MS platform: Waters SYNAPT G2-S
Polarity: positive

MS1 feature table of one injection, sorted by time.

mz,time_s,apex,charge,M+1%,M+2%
189.092,227,3.8e3,-,-,-
118.066,227,3.4e3,-,-,-
275.090,227,3.3e3,-,-,-
165.055,227,1.6e3,-,-,-
443.154,232,3.8e3,-,-,-
269.136,232,2.8e3,-,-,-
405.116,232,2.8e3,-,-,-
421.111,232,2.4e3,-,-,-
326.196,235,4.0e3,-,-,-
335.148,235,3.8e3,-,-,-
105.071,235,3.7e3,-,-,-
159.030,235,3.3e3,-,-,-
130.077,235,2.3e3,-,-,-
179.054,235,2.3e3,-,-,-
174.013,235,2.2e3,-,-,-
277.052,235,2.0e3,-,-,-
278.059,235,1.8e3,-,-,-
116.063,235,1.8e3,-,-,-
318.055,235,1.7e3,-,-,-
277.142,235,1.4e3,-,-,-
113.024,235,1.4e3,-,-,-
337.163,235,1.3e3,-,-,-
142.078,235,1.2e3,-,-,-
171.081,235,8.2e2,-,-,-
319.152,235,6.5e2,-,-,-
399.163,239,3.5e3,1,21,-
833.281,239,3.5e3,1,53,-
849.244,239,3.0e3,-,-,-
140.069,239,2.3e3,-,-,-
126.972,239,1.6e3,-,-,-
411.126,239,7.4e2,-,-,-
414.269,244,1.2e3,-,-,-
271.206,244,9.2e2,-,-,-
432.117,247,3.9e3,-,-,-
402.038,247,3.9e3,-,-,-
159.039,247,3.8e3,-,-,-
469.063,247,3.7e3,-,-,-
451.193,247,3.6e3,-,-,-
313.107,247,3.3e3,-,-,-
203.047,247,3.2e3,-,-,-
433.079,247,3.1e3,-,-,-
467.061,247,2.8e3,-,-,-
423.126,247,2.6e3,-,-,-
182.058,247,1.6e3,-,-,-
330.054,247,1.5e3,-,-,-
315.122,247,1.5e3,-,-,-
229.054,247,1.4e3,-,-,-
344.242,247,1.3e3,-,-,-
467.153,247,1.2e3,-,-,-
303.084,247,1.2e3,-,-,-
455.188,247,1.2e3,-,-,-
523.252,247,1.1e3,-,-,-
286.052,247,1.0e3,-,-,-
263.127,247,8.7e2,-,-,-
465.137,247,8.3e2,-,-,-
285.113,247,8.2e2,-,-,-
287.090,247,6.5e2,-,-,-
217.044,252,2.2e3,-,-,-
201.091,252,1.7e3,-,-,-
471.059,252,1.6e3,-,-,-
419.131,252,1.4e3,-,-,-
304.124,252,9.7e2,-,-,-
413.141,256,3.4e3,-,-,-
232.997,256,1.5e3,-,-,-
207.138,256,1.2e3,-,-,-
297.167,256,7.3e2,-,-,-
161.133,256,6.8e2,-,-,-
253.195,256,6.7e2,-,-,-
223.133,261,3.8e3,-,-,-
452.100,261,3.8e3,-,-,-
249.148,261,3.5e3,-,-,-
105.071,261,3.5e3,-,-,-
229.123,261,3.4e3,-,-,-
205.123,261,3.3e3,-,-,-
231.137,261,3.2e3,-,-,-
107.050,261,3.0e3,-,-,-
257.118,261,2.9e3,-,-,-
123.081,261,2.2e3,-,-,-
163.112,261,2.2e3,-,-,-
201.128,261,2.1e3,-,-,-
199.075,261,2.1e3,-,-,-
165.128,261,2.0e3,-,-,-
453.101,261,2.0e3,-,-,-
171.080,261,1.7e3,-,-,-
202.045,261,1.4e3,-,-,-
189.128,261,1.1e3,-,-,-
183.117,261,1.1e3,-,-,-
109.102,261,1.1e3,-,-,-
297.077,261,9.8e2,-,-,-
246.034,261,8.7e2,-,-,-
179.107,261,6.7e2,-,-,-
355.172,264,3.9e3,-,-,-
195.138,264,3.0e3,-,-,-
460.104,264,2.7e3,-,-,-
451.155,264,2.5e3,-,-,-
291.031,264,2.4e3,-,-,-
370.222,264,2.1e3,-,-,-
292.038,264,2.0e3,-,-,-
422.065,264,2.0e3,-,-,-
273.111,264,1.6e3,-,-,-
293.033,264,1.4e3,-,-,-
115.040,264,1.4e3,-,-,-
229.086,264,1.4e3,-,-,-
147.040,264,1.0e3,-,-,-
138.034,264,8.0e2,-,-,-
297.186,264,6.3e2,-,-,-
339.176,264,6.2e2,-,-,-
409.182,268,3.9e3,-,-,-
203.070,268,2.4e3,-,-,-
335.093,268,1.8e3,-,-,-
233.153,268,1.7e3,-,-,-
193.086,268,6.5e2,-,-,-
382.070,272,2.6e3,-,-,-
147.117,272,2.5e3,-,-,-
405.085,272,2.1e3,-,-,-
284.071,272,2.1e3,-,-,-
446.085,272,1.7e3,-,-,-
266.060,272,1.4e3,-,-,-
356.243,272,9.8e2,-,-,-
415.142,272,9.7e2,-,-,-
295.147,272,9.2e2,-,-,-
124.956,272,5.9e2,-,-,-
101.941,276,5.9e2,-,-,-
151.112,276,5.5e2,-,-,-
433.110,281,3.5e3,-,-,-
291.120,281,3.4e3,-,-,-
235.132,281,2.0e3,-,-,-
236.939,281,1.8e3,-,-,-
454.213,281,3.9e2,-,-,-
409.183,284,2.7e3,-,-,-
373.147,284,1.4e3,-,-,-
405.115,284,1.4e3,-,-,-
229.142,284,1.2e3,-,-,-
411.199,284,8.1e2,-,-,-
457.204,289,3.3e3,-,-,-
413.141,289,2.9e3,-,-,-
245.895,289,2.2e3,-,-,-
431.126,289,1.6e3,-,-,-
158.962,289,1.3e3,-,-,-
281.171,289,1.2e3,-,-,-
223.169,289,1.1e3,-,-,-
315.120,289,7.0e2,-,-,-
309.937,289,7.0e2,-,-,-
113.940,289,6.7e2,-,-,-
196.913,289,5.8e2,-,-,-
445.111,289,4.6e2,-,-,-
220.112,289,3.8e2,-,-,-
246.894,289,3.7e2,-,-,-
171.150,293,2.6e3,-,-,-
251.165,293,2.5e3,-,-,-
165.091,293,2.1e3,-,-,-
307.115,293,2.0e3,-,-,-
126.972,293,1.9e3,-,-,-
151.923,293,1.6e3,-,-,-
117.935,293,1.3e3,-,-,-
243.065,293,9.9e2,-,-,-
471.176,293,5.9e2,-,-,-
150.915,293,4.3e2,-,-,-
523.081,296,4.0e3,-,-,-
333.131,296,3.9e3,-,-,-
199.021,296,3.8e3,-,-,-
341.033,296,2.5e3,-,-,-
171.021,296,2.2e3,-,-,-
535.039,296,1.5e3,-,-,-
196.976,296,1.4e3,-,-,-
137.060,296,1.3e3,-,-,-
197.081,296,1.3e3,-,-,-
214.987,296,1.2e3,-,-,-
161.060,296,6.5e2,-,-,-
469.168,296,5.4e2,-,-,-
471.184,296,5.4e2,-,-,-
411.235,296,4.8e2,-,-,-
287.921,296,3.8e2,-,-,-
279.157,296,2.7e2,-,-,-
209.117,301,3.6e3,-,-,-
245.116,301,2.9e3,-,-,-
180.102,301,2.4e3,1,21,-
177.128,301,2.2e3,-,-,-
289.103,301,2.1e3,-,-,-
443.127,301,1.2e3,-,-,-
451.190,301,9.3e2,-,-,-
209.928,301,9.3e2,-,-,-
269.911,301,6.5e2,-,-,-
403.135,304,3.3e3,-,-,-
297.167,304,3.1e3,-,-,-
431.187,304,2.1e3,-,-,-
263.090,304,1.5e3,-,-,-
125.987,304,1.2e3,-,-,-
181.086,304,1.2e3,-,-,-
209.941,304,8.0e2,-,-,-
261.111,304,4.7e2,-,-,-
269.100,304,4.6e2,-,-,-
317.147,304,4.6e2,-,-,-
295.193,304,4.4e2,-,-,-
282.222,304,4.4e2,-,-,-
447.122,304,3.5e2,-,-,-
235.169,309,2.4e3,-,-,-
112.957,309,1.5e3,-,-,-
192.949,309,1.2e3,-,-,-
191.070,309,9.9e2,-,-,-
290.859,309,6.7e2,-,-,-
117.960,309,5.9e2,-,-,-
149.023,309,5.8e2,-,-,-
316.214,309,5.8e2,-,-,-
213.922,309,5.2e2,-,-,-
222.959,309,5.2e2,-,-,-
184.885,309,4.6e2,-,-,-
268.911,313,3.8e3,-,-,-
191.941,313,1.8e3,-,-,-
218.929,313,1.5e3,-,-,-
217.158,313,1.4e3,-,-,-
114.972,313,1.3e3,-,-,-
250.900,313,1.2e3,-,-,-
419.129,313,7.4e2,-,-,-
227.885,313,5.1e2,-,-,-
342.183,313,2.8e2,-,-,-
133.066,317,2.5e3,-,-,-
208.944,317,2.2e3,-,-,-
233.079,317,1.6e3,-,-,-
130.967,317,1.6e3,-,-,-
286.921,317,1.0e3,-,-,-
131.951,317,7.4e2,-,-,-
223.907,317,5.2e2,-,-,-
214.917,317,4.9e2,-,-,-
197.917,317,4.2e2,-,-,-
297.167,321,2.5e3,-,-,-
167.918,321,1.6e3,-,-,-
301.075,321,1.2e3,-,-,-
239.059,321,8.9e2,-,-,-
179.066,321,6.3e2,-,-,-
280.097,321,3.9e2,-,-,-
188.939,321,3.2e2,-,-,-
425.141,324,3.8e3,1,24,-
123.081,324,3.4e3,-,-,-
141.959,324,1.4e3,-,-,-
181.933,324,1.1e3,-,-,-
461.142,324,9.9e2,-,-,-
359.081,324,9.2e2,-,-,-
144.993,324,3.7e2,-,-,-
403.136,329,3.6e3,-,-,-
115.055,329,3.5e3,-,-,-
377.089,329,2.7e3,-,-,-
163.075,329,2.5e3,-,-,-
210.054,329,2.2e3,-,-,-
345.134,329,1.8e3,-,-,-
459.125,329,9.8e2,-,-,-
126.948,329,7.7e2,-,-,-
111.969,329,4.2e2,-,-,-
215.108,329,3.9e2,-,-,-
227.128,333,2.9e3,-,-,-
401.176,333,1.6e3,-,-,-
327.124,333,1.3e3,-,-,-
142.967,333,1.2e3,-,-,-
137.097,333,1.1e3,-,-,-
168.103,333,8.8e2,-,-,-
271.132,333,8.1e2,-,-,-
227.107,333,7.8e2,-,-,-
415.156,333,6.2e2,-,-,-
179.917,333,5.0e2,-,-,-
393.150,337,2.2e3,-,-,-
287.100,337,6.7e2,-,-,-
135.993,337,3.8e2,-,-,-
113.941,337,3.7e2,-,-,-
159.957,341,7.9e2,-,-,-
269.137,346,2.9e3,-,-,-
373.147,346,1.3e3,-,-,-
203.107,349,2.8e3,-,-,-
221.117,349,2.3e3,-,-,-
363.104,349,2.0e3,-,-,-
459.184,349,1.6e3,-,-,-
289.104,349,1.1e3,-,-,-
167.071,349,1.0e3,-,-,-
467.194,349,7.0e2,-,-,-
501.229,353,4.0e3,-,-,-
423.164,353,3.6e3,-,-,-
157.102,353,3.4e3,-,-,-
183.117,353,3.3e3,-,-,-
329.121,353,2.3e3,-,-,-
223.096,358,3.5e3,-,-,-
225.110,358,3.1e3,-,-,-
451.157,358,3.1e3,-,-,-
440.166,358,2.9e3,-,-,-
205.086,358,1.5e3,-,-,-
475.122,358,9.1e2,-,-,-
203.180,361,3.8e3,-,-,-
427.157,361,3.4e3,-,-,-
201.128,361,2.7e3,-,-,-
411.200,361,1.9e3,-,-,-
265.107,361,1.5e3,-,-,-
249.148,361,1.3e3,-,-,-
449.141,361,9.6e2,-,-,-
107.086,366,2.8e3,-,-,-
385.147,366,2.6e3,-,-,-
377.195,366,2.6e3,-,-,-
263.127,370,3.7e3,-,-,-
471.220,370,3.5e3,-,-,-
187.112,370,3.3e3,-,-,-
247.095,370,2.9e3,-,-,-
203.070,370,2.8e3,-,-,-
121.065,370,1.4e3,-,-,-
433.145,370,1.3e3,-,-,-
236.169,370,1.1e3,-,-,-
379.173,370,1.1e3,-,-,-
449.178,375,3.2e3,-,-,-
467.188,375,3.1e3,-,-,-
297.168,375,3.1e3,-,-,-
187.149,375,2.6e3,-,-,-
447.162,375,2.4e3,-,-,-
399.199,375,2.3e3,-,-,-
219.138,375,2.2e3,-,-,-
381.190,375,2.1e3,-,-,-
479.186,375,2.0e3,-,-,-
429.172,375,2.0e3,-,-,-
233.154,375,1.8e3,-,-,-
311.147,375,1.7e3,-,-,-
395.240,375,1.5e3,-,-,-
243.100,375,1.2e3,-,-,-
293.189,378,3.8e3,-,-,-
118.066,378,3.8e3,-,-,-
152.063,378,3.6e3,-,-,-
281.136,378,3.5e3,-,-,-
323.183,378,2.7e3,-,-,-
141.070,378,2.6e3,-,-,-
165.071,378,2.3e3,-,-,-
549.229,378,2.0e3,-,-,-
223.132,378,1.9e3,-,-,-
159.081,378,1.7e3,-,-,-
261.148,378,1.6e3,-,-,-
372.274,378,1.6e3,-,-,-
163.112,378,1.5e3,-,-,-
288.160,382,4.0e3,-,-,-
179.107,382,3.9e3,-,-,-
373.273,382,3.7e3,-,-,-
171.118,382,3.5e3,-,-,-
342.227,382,3.4e3,-,-,-
215.106,382,3.3e3,-,-,-
161.097,382,3.3e3,-,-,-
197.133,382,3.1e3,-,-,-
213.164,382,2.8e3,-,-,-
211.149,382,2.5e3,-,-,-
232.997,382,2.3e3,-,-,-
185.133,382,1.7e3,-,-,-
189.128,382,1.5e3,-,-,-
527.245,382,1.5e3,-,-,-
305.186,387,3.8e3,-,-,-
172.976,387,3.6e3,-,-,-
201.055,387,3.4e3,-,-,-
135.118,387,2.7e3,-,-,-
130.051,387,2.3e3,-,-,-
439.158,387,1.4e3,-,-,-
239.163,387,1.3e3,-,-,-
305.174,387,1.2e3,-,-,-
351.214,387,1.1e3,-,-,-
349.199,390,3.7e3,-,-,-
437.178,390,3.6e3,-,-,-
179.144,390,3.6e3,-,-,-
251.180,390,3.5e3,-,-,-
530.264,390,3.4e3,-,-,-
397.183,390,3.3e3,-,-,-
395.206,390,3.1e3,-,-,-
481.204,390,2.8e3,-,-,-
273.184,390,2.5e3,-,-,-
229.158,390,2.1e3,-,-,-
409.183,390,2.0e3,-,-,-
337.163,390,1.5e3,-,-,-
423.200,390,1.3e3,-,-,-
307.152,390,1.3e3,-,-,-
427.195,395,3.9e3,-,-,-
237.185,395,3.9e3,-,-,-
293.174,395,3.4e3,-,-,-
245.153,395,3.1e3,-,-,-
391.208,395,3.1e3,-,-,-
297.186,395,3.0e3,-,-,-
247.169,395,2.4e3,-,-,-
343.136,395,2.2e3,-,-,-
263.163,395,1.8e3,-,-,-
443.187,395,1.7e3,-,-,-
275.200,395,1.4e3,-,-,-
315.195,395,1.3e3,-,-,-
487.157,395,1.3e3,-,-,-
389.196,395,9.0e2,-,-,-
166.085,395,8.6e2,-,-,-
147.118,399,3.6e3,-,-,-
393.190,399,3.2e3,-,-,-
153.128,399,3.0e3,-,-,-
596.350,399,3.0e3,-,-,-
109.102,399,2.5e3,-,-,-
221.154,399,2.0e3,-,-,-
365.194,399,1.9e3,-,-,-
339.178,399,1.9e3,-,-,-
363.178,399,1.9e3,-,-,-
191.144,399,1.5e3,-,-,-
367.210,399,1.3e3,-,-,-
125.987,399,8.8e2,-,-,-
483.218,404,3.3e3,-,-,-
249.148,404,2.6e3,-,-,-
317.135,404,2.6e3,-,-,-
309.168,404,2.1e3,-,-,-
175.149,404,2.0e3,-,-,-
203.144,404,1.9e3,-,-,-
